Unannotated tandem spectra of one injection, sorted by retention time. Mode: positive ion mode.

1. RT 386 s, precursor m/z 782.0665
mass <- c(184.0722, 185.0780, 579.5366, 758.5676, 759.5724, 760.5767, 761.5777)
h <- c(100, 3, 12, 11, 22, 23, 14)

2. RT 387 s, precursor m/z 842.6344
mass <- c(184.0734, 784.5840, 842.6293)
h <- c(14, 100, 20)

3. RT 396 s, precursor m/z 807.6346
mass <- c(184.0730, 185.0766, 624.4988, 748.4922, 784.5743, 785.5853, 786.5861, 787.5900, 789.6265, 807.6282)
h <- c(46, 3, 4, 6, 2, 5, 4, 2, 1, 100)

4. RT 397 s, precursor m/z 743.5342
mass <- c(184.0731, 185.0757, 601.5211, 602.5187)
h <- c(100, 15, 4, 36)

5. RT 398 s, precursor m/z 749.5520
mass <- c(184.0743, 279.2700, 280.2723, 364.2599, 365.2636, 385.2708, 386.2749, 508.2780, 509.2838, 608.5084, 731.5273, 747.1340)
h <- c(7, 4, 3, 43, 28, 71, 100, 4, 6, 44, 5, 3)

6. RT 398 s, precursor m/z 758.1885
mass <- c(184.0728)
h <- c(100)

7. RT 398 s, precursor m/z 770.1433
mass <- c(124.9992, 184.0731, 185.0757, 760.5803, 761.5861, 762.5869)
h <- c(3, 100, 15, 35, 56, 24)

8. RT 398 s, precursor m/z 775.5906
mass <- c(184.0722, 185.0754, 186.0789, 292.2982, 385.2743, 386.2752, 390.2716, 391.2777, 508.2803, 509.2783, 633.5236, 634.5240, 757.5143, 757.5330, 760.5837, 761.5836, 768.5703, 768.5903, 772.5810, 773.0950, 773.5864)
h <- c(91, 21, 10, 3, 82, 88, 39, 39, 5, 9, 5, 40, 3, 6, 100, 49, 11, 10, 72, 4, 58)

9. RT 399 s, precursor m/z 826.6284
mass <- c(184.0717, 766.5703, 766.5935, 768.5888, 824.6035, 826.6396)
h <- c(28, 8, 22, 100, 4, 69)

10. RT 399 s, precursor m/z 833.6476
mass <- c(146.9768, 184.0719, 185.0753, 628.5387, 650.5142, 746.5611, 760.5781, 774.4684, 774.5090, 774.5327, 815.6292, 833.6458)
h <- c(1, 35, 1, 2, 11, 2, 11, 2, 6, 3, 2, 100)

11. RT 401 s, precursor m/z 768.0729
mass <- c(184.0727, 185.0757, 625.5154, 626.5186, 757.6155, 758.5607, 760.5803, 761.5812)
h <- c(100, 6, 3, 54, 15, 25, 49, 10)

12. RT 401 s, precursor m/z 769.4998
mass <- c(184.0729, 760.5804, 761.5845)
h <- c(26, 100, 12)

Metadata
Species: Homo sapiens
Time: visit 4
Clinical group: metabolic syndrome
Material: plasma
Project: Metabolomics Workbench ST000663 - GNPS - Metabolic Syndrome Plasma Lipidomics
Accession: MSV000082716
